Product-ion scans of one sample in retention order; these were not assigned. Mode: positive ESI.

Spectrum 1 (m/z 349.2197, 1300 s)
# High (> 50 %)
332.1738
# Mid (15–50 %)
333.2347, 266.1984, 207.9930
# Low (≤ 15 %)
267.1891, 265.1910, 206.1948, 170.1701, 145.1346

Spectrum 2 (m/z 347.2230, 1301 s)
# High (> 50 %)
332.1656, 331.2000
# Mid (15–50 %)
330.2710, 266.0528, 265.1757, 264.2038, 208.0482, 207.0296, 206.0761
# Low (≤ 15 %)
295.1585, 171.1364, 170.0605, 144.1735, 142.1248

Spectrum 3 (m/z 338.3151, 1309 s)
# High (> 50 %)
321.3424
# Low (≤ 15 %)
332.3582, 306.8042, 294.2824, 293.3472, 282.2870, 278.2252, 275.2782, 265.1239, 254.1625, 242.1440, 240.2681, 221.1952, 193.2382, 158.0410, 156.1710, 149.0713, 81.1067

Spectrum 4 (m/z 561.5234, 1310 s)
# High (> 50 %)
561.5253, 281.2216
# Mid (15–50 %)
544.5087, 543.5559, 282.2784, 280.3517
# Low (≤ 15 %)
525.3322, 517.3099, 516.5157, 510.8047, 503.3238, 498.4043, 487.2991, 265.2748, 264.2630, 263.1949, 246.1368, 175.1075

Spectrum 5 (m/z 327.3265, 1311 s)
# High (> 50 %)
282.2535, 251.0364
# Mid (15–50 %)
310.2850, 309.2586, 292.1918, 283.1028, 255.0028, 187.1161, 174.9820, 142.9475
# Low (≤ 15 %)
311.2046, 300.3316, 264.3299, 261.1805, 252.0280, 235.1883, 219.2545, 193.1586

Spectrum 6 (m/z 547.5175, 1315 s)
# High (> 50 %)
488.2822, 146.9814
# Mid (15–50 %)
461.2632, 342.3076, 341.3029
# Low (≤ 15 %)
487.2794, 443.2512, 383.2608, 343.7961, 282.7529, 217.0933, 207.9984, 182.8837, 176.1623, 147.9848, 131.0782, 104.1069, 100.8742

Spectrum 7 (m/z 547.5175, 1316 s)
# High (> 50 %)
488.3096
# Mid (15–50 %)
530.3983, 487.3365, 443.1838, 280.1858, 268.2348
# Low (≤ 15 %)
529.4879, 505.3604, 502.4918, 490.4667, 489.3811, 485.0487, 465.3394, 464.2959, 461.2374, 263.1740, 245.3081, 207.9283

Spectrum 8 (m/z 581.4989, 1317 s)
# High (> 50 %)
563.3784, 525.2798, 440.4064
# Mid (15–50 %)
564.3535, 552.0211, 538.4080, 536.3536, 523.4627, 521.4848, 441.4778, 393.1930, 302.1663
# Low (≤ 15 %)
549.5210, 524.1638, 518.5681, 501.1831, 443.3341, 225.1550

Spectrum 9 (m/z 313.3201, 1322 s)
# High (> 50 %)
295.1337, 241.2666, 204.8938, 183.1056
# Mid (15–50 %)
281.2455, 257.2227, 239.1595, 235.1201, 221.1562, 201.1302, 184.9517, 151.0966, 111.1087, 81.0621
# Low (≤ 15 %)
278.2522, 277.2974, 149.1591, 137.1212

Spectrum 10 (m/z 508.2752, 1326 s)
# High (> 50 %)
508.2766, 447.2240
# Mid (15–50 %)
167.9794, 155.0100
# Low (≤ 15 %)
465.2320, 367.3202, 325.3292, 324.3238, 185.9898, 184.0733, 104.1070, 95.0858

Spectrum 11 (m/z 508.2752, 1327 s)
# High (> 50 %)
421.3312
# Mid (15–50 %)
447.3073
# Low (≤ 15 %)
491.5329, 490.3657, 448.4498, 367.4477, 226.0551, 168.0538

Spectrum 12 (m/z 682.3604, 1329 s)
# High (> 50 %)
581.2409
# Mid (15–50 %)
637.3031, 525.1791
# Low (≤ 15 %)
393.0851

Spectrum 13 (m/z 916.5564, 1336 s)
# High (> 50 %)
581.2408
# Mid (15–50 %)
637.3027, 525.1806
# Low (≤ 15 %)
526.1646, 469.1117, 393.0836, 184.0724

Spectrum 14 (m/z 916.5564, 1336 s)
# High (> 50 %)
637.4397
# Mid (15–50 %)
880.6185
# Low (≤ 15 %)
899.4950, 898.7195, 860.1150, 713.6918, 684.5653, 280.2786, 245.1934

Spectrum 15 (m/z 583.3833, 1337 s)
# High (> 50 %)
527.1855
# Mid (15–50 %)
526.1824, 471.1224, 395.0909, 394.0887, 339.0278, 338.0264, 337.0228
# Low (≤ 15 %)
470.1199, 393.0854, 296.1121, 241.0513, 240.0495, 239.0463, 148.1198, 147.1165

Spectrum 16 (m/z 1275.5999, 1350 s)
# High (> 50 %)
639.3949, 638.3308, 637.3319
# Mid (15–50 %)
583.3042, 582.2999, 581.3491
# Low (≤ 15 %)
527.1996, 526.3618, 525.1506

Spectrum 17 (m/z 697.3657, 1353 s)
# High (> 50 %)
679.4491, 620.5743, 599.4662, 433.3087, 297.1310
# Mid (15–50 %)
641.3742, 637.3696, 595.7068, 371.2314, 361.2571, 167.1143

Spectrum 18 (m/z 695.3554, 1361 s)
# High (> 50 %)
678.7014, 677.5325
# Mid (15–50 %)
686.9412, 660.5180, 635.6695, 622.4387, 621.1827, 597.5328, 566.1958, 552.6494, 551.5580, 509.4156, 465.4069, 404.4893, 399.2755, 391.0639, 341.2281, 340.4110

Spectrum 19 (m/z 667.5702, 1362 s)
# High (> 50 %)
621.6245, 607.3390
# Mid (15–50 %)
649.7203, 609.6757, 608.3708, 596.4976, 570.4885, 564.2762, 547.2020, 543.6002, 529.5052, 526.3670, 358.3367, 327.2790, 317.7234, 279.0621, 278.1293, 186.0936

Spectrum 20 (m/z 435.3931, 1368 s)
# High (> 50 %)
418.3521, 171.0779
# Mid (15–50 %)
154.0472
# Low (≤ 15 %)
435.3961, 417.4039, 400.3560, 322.8996

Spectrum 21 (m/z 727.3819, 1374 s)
# High (> 50 %)
669.3311, 613.2678
# Mid (15–50 %)
557.2024, 369.1806
# Low (≤ 15 %)
717.5511, 566.3282, 524.7907, 524.3149, 344.3687, 321.9870, 230.0283, 202.8924, 184.0737, 105.1220

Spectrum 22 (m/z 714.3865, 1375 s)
# High (> 50 %)
669.3307, 613.2682, 369.1819
# Mid (15–50 %)
557.2058
# Low (≤ 15 %)
339.1708, 313.1196, 283.1089, 245.0933, 181.0256

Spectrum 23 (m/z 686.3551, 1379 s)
# High (> 50 %)
668.4573, 622.3222, 583.2925, 401.4447
# Mid (15–50 %)
670.3928, 669.6705, 654.4618, 643.3425, 584.1641, 547.2985, 546.3197, 545.6249, 532.2651, 420.4130, 364.1194, 311.2570, 280.8614, 267.1262

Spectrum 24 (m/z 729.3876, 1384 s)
# High (> 50 %)
712.7300, 712.0461, 670.6562, 630.6188, 593.9294, 546.3946, 390.0286
# Mid (15–50 %)
686.5209, 672.4054, 671.4022, 669.6202, 628.2032, 580.6863, 553.4114, 544.6565, 465.2463, 283.2181, 248.2266

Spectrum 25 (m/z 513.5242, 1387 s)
# High (> 50 %)
258.2044, 257.2455, 256.2665
# Low (≤ 15 %)
495.4438, 258.8120

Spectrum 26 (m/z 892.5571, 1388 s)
# High (> 50 %)
581.2407, 525.1788, 256.2627
# Mid (15–50 %)
637.2950, 636.2916, 393.0854, 337.0228, 257.2655, 184.0726
# Low (≤ 15 %)
798.6771, 709.4612, 635.2874, 531.7966, 498.3540, 469.1186, 282.7875, 236.8757, 147.1152

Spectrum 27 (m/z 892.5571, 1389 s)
# High (> 50 %)
637.3470
# Low (≤ 15 %)
875.5720, 874.6381, 856.6362, 849.5210, 833.5790, 638.5367, 636.3386, 635.3327, 581.4969

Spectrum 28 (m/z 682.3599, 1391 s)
# High (> 50 %)
637.2942
# Mid (15–50 %)
638.4804
# Low (≤ 15 %)
673.9711, 664.7554, 664.1069, 649.3759, 584.3092, 568.6221, 561.4767, 559.2975, 547.3914, 535.4869, 415.3678, 409.4654, 398.1793, 334.3962, 289.9527, 183.9302

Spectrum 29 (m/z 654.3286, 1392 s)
# High (> 50 %)
637.0642, 556.5150, 461.4338, 398.2199, 236.1680
# Mid (15–50 %)
637.7921, 599.4598, 574.4365, 568.3811, 486.3608, 455.6592, 414.1006, 372.4164, 368.4311, 342.3957, 296.0780, 295.2638
# Low (≤ 15 %)
160.0889

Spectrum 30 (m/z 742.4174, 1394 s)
# High (> 50 %)
221.0834, 184.0729
# Mid (15–50 %)
681.3416, 669.3306, 613.2675, 601.3715, 431.2336, 375.1710, 264.0622, 204.0569, 110.0598
# Low (≤ 15 %)
724.3790, 657.2720, 557.2037, 369.1816, 287.0938, 239.0952, 233.0833

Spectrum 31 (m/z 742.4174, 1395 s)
# High (> 50 %)
724.4708, 723.6093, 698.4205, 683.4213, 643.5790
# Mid (15–50 %)
725.7142, 699.2222, 669.2650, 662.6130, 653.4447, 644.7293, 618.4254, 614.5610, 600.4386, 582.3884, 495.2618, 393.2842, 303.0201

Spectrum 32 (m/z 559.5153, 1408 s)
# High (> 50 %)
541.2615
# Mid (15–50 %)
550.5502, 542.3698, 461.3600, 418.4119
# Low (≤ 15 %)
551.5053, 543.7292, 513.2952, 503.1454, 501.4116, 499.3569, 496.3119, 491.2482, 417.1389, 399.2826, 355.3251, 354.2627, 280.2101

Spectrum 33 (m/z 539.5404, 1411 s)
# High (> 50 %)
522.1928
# Mid (15–50 %)
521.4618, 506.1793, 481.5292, 467.4843, 283.2881, 282.1845
# Low (≤ 15 %)
530.3196, 520.7040, 507.4481, 479.4817, 476.3415, 449.2666, 377.3655, 284.2710, 281.1709, 271.8881, 258.2548

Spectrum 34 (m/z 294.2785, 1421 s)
# High (> 50 %)
277.1719, 265.1831
# Mid (15–50 %)
276.1910, 259.2102, 196.2122, 182.1542
# Low (≤ 15 %)
263.2305, 245.2383, 224.1533, 210.1369, 198.1688, 189.1394, 184.1998, 179.2154, 175.1754, 170.0480, 168.1334, 142.1529

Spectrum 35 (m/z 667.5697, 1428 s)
# High (> 50 %)
649.4901
# Mid (15–50 %)
658.5844, 624.5219, 611.2457, 609.3928, 607.2331, 591.5601, 526.4224, 507.9514, 482.3145, 437.3491, 423.4554, 422.2179, 391.3566, 383.2858, 354.2987, 327.2469, 294.3638

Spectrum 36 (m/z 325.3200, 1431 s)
# High (> 50 %)
307.2190, 257.1893
# Mid (15–50 %)
269.1860, 253.2502, 242.9881, 235.2033
# Low (≤ 15 %)
308.2003, 295.2278, 267.1045, 265.1287, 263.2809, 261.1772, 259.1841, 251.1898, 215.1228, 193.2223, 181.1535, 171.1040

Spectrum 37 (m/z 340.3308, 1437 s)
# High (> 50 %)
285.3283, 267.2970, 109.1426
# Mid (15–50 %)
265.2586, 247.2808, 155.1772, 137.1714, 135.1298, 111.0165, 81.0370
# Low (≤ 15 %)
201.1877, 200.1104, 193.1715, 191.1913, 165.1588, 123.1298, 121.0229, 85.1029

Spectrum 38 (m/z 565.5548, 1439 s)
# High (> 50 %)
284.2680, 283.2632
# Mid (15–50 %)
282.2429
# Low (≤ 15 %)
425.3461, 267.2877, 266.2978

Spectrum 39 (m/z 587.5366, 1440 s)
# High (> 50 %)
570.4998, 569.3770, 542.3529, 396.3547, 342.3489
# Mid (15–50 %)
545.2858, 541.4108, 527.4456, 489.4387, 341.3340, 321.1647
# Low (≤ 15 %)
529.4344, 499.3494, 447.3210, 395.3011, 384.3988, 370.2260, 320.1208

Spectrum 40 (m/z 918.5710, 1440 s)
# High (> 50 %)
581.2413
# Mid (15–50 %)
637.3036, 525.1798
# Low (≤ 15 %)
393.0850, 341.3030, 282.2787, 184.0729

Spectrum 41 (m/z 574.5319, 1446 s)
# High (> 50 %)
293.2632
# Mid (15–50 %)
302.2684, 293.7645
# Low (≤ 15 %)
433.8984, 322.2585, 302.7697

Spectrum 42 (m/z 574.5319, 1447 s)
# High (> 50 %)
434.0638
# Low (≤ 15 %)
557.5444, 556.4359, 532.2682, 435.0523, 308.1494

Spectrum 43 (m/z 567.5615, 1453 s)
# High (> 50 %)
549.4342, 426.3719
# Mid (15–50 %)
533.6329, 532.2867, 518.8657, 495.1602, 425.4458, 285.2946, 284.2870, 184.0526
# Low (≤ 15 %)
550.0920, 478.9572, 367.4498, 360.4014, 286.1960, 282.2660, 227.1075, 190.0270

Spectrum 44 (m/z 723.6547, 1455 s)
# High (> 50 %)
582.6732
# Low (≤ 15 %)
706.3710, 705.3618, 681.4059, 667.4736, 626.5764, 625.6240, 538.4141, 442.2979, 441.3633, 184.1341

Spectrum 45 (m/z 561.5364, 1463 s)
# High (> 50 %)
544.6163, 341.3257
# Mid (15–50 %)
554.2414, 543.1159, 506.0190, 482.1806, 429.4724, 203.0352

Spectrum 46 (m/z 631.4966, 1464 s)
# High (> 50 %)
631.5001
# Mid (15–50 %)
250.1406, 220.1302, 206.1144
# Low (≤ 15 %)
588.2863, 490.3136, 363.2596, 336.2509, 334.2343, 320.2553, 318.2394, 267.1591, 236.1248, 234.1456, 221.1368, 208.1301, 194.1145, 95.0851

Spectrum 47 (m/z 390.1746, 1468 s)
# High (> 50 %)
292.2718
# Low (≤ 15 %)
371.1988, 259.1853, 150.9431

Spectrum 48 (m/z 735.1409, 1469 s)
# High (> 50 %)
546.4146, 184.0489
# Mid (15–50 %)
726.9982, 721.9967, 718.5961, 716.7505, 712.2053, 696.3531, 678.3624, 675.4158, 674.6837, 647.3979, 636.5348, 599.3350, 515.4569, 496.5273, 468.4060, 467.3819

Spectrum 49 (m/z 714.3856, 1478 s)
# High (> 50 %)
669.3622
# Low (≤ 15 %)
696.4972, 670.3468, 655.6635, 613.2911, 594.2846

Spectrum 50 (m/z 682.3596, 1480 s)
# High (> 50 %)
637.4011
# Mid (15–50 %)
664.4252, 663.4355, 652.1851, 639.1132, 624.5880, 595.4287, 510.2480
# Low (≤ 15 %)
638.2842, 621.7919, 602.7065, 566.4534, 561.7904, 496.4086, 415.3531, 403.9824, 373.9376, 178.8375

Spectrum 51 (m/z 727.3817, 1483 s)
# High (> 50 %)
629.5356, 628.6827, 183.9797
# Mid (15–50 %)
709.5978
# Low (≤ 15 %)
689.4875, 684.5577, 683.5070, 681.8761, 669.5946, 667.3799, 664.4536, 644.8630, 630.7668, 611.4537, 605.7052, 604.3823, 460.2402, 416.0885

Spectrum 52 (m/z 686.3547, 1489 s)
# High (> 50 %)
668.5405, 431.1322
# Mid (15–50 %)
667.5667, 650.3994, 588.7808, 514.4420, 430.1171, 429.1646
# Low (≤ 15 %)
654.3492, 640.4006, 627.4643, 601.5005, 569.3090, 545.4830, 524.4222, 357.1415, 342.2932, 184.0146

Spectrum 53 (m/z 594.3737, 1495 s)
# High (> 50 %)
482.3546, 341.3260
# Mid (15–50 %)
576.4558, 464.3042
# Low (≤ 15 %)
575.5574, 453.3684, 392.2828, 340.0412, 141.9574

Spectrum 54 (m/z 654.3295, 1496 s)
# High (> 50 %)
611.3299, 513.3530
# Mid (15–50 %)
531.3654, 351.2259, 326.2419
# Low (≤ 15 %)
567.2642, 443.2525, 388.1170, 378.9542, 345.0695, 327.0612, 311.2944, 203.1743, 184.0728, 164.0074, 128.9531, 120.9663, 92.9017

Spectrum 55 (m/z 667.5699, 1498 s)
# High (> 50 %)
650.0206, 611.1998, 609.6714, 582.3828, 526.4406, 386.2542, 310.2386
# Mid (15–50 %)
649.0749, 635.5552, 583.1674, 527.5050, 499.2864, 482.3300, 398.2407, 393.4053, 366.2942, 341.0988, 279.2177

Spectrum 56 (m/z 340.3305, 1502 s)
# High (> 50 %)
128.9532, 95.0854
# Mid (15–50 %)
198.1066, 197.1069, 186.0211, 161.0522, 109.1011, 97.1013

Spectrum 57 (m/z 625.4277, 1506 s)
# High (> 50 %)
407.1526
# Mid (15–50 %)
606.8514, 593.4463, 581.8700, 546.8342, 526.3347, 521.5131, 508.7993, 492.4385, 406.3636, 397.2878, 393.3220, 341.1883, 339.2657
# Low (≤ 15 %)
484.3773, 483.4611, 479.3885, 211.1194

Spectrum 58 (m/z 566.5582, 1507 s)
# High (> 50 %)
425.3644
# Mid (15–50 %)
549.1734, 548.2690, 530.2005
# Low (≤ 15 %)
547.5643, 507.3914, 496.1960, 478.3444, 474.3319, 469.4713, 464.1875, 434.3171, 424.2784, 412.2993, 379.2035, 302.2133, 290.1112, 287.1102

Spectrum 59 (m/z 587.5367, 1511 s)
# High (> 50 %)
569.5155, 544.4181, 489.4991
# Mid (15–50 %)
570.5325, 551.4890, 545.3855, 542.5189, 531.1364, 529.4715, 524.3815, 502.0950, 447.4329, 446.4263, 392.3159, 343.1735, 319.1782, 306.1326, 297.1661

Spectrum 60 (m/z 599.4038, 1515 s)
# High (> 50 %)
220.1770, 219.1738
# Mid (15–50 %)
221.1803
# Low (≤ 15 %)
452.5270, 357.3266, 353.1819, 294.3376, 271.1959, 264.7822, 163.1100, 128.9536, 126.8794, 95.8933

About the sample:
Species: Mus musculus
Acquired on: LTQ Orbitrap Velos
Treatment: mock (PBS)
Strain: C57BL/6J
Extract: MPLEx chloroform/methanol, lipid phase
Material: brain cortex
Method: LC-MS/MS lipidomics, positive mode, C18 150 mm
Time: 4 days
Project: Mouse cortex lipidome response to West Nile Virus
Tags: omics, lipidomics, WNV
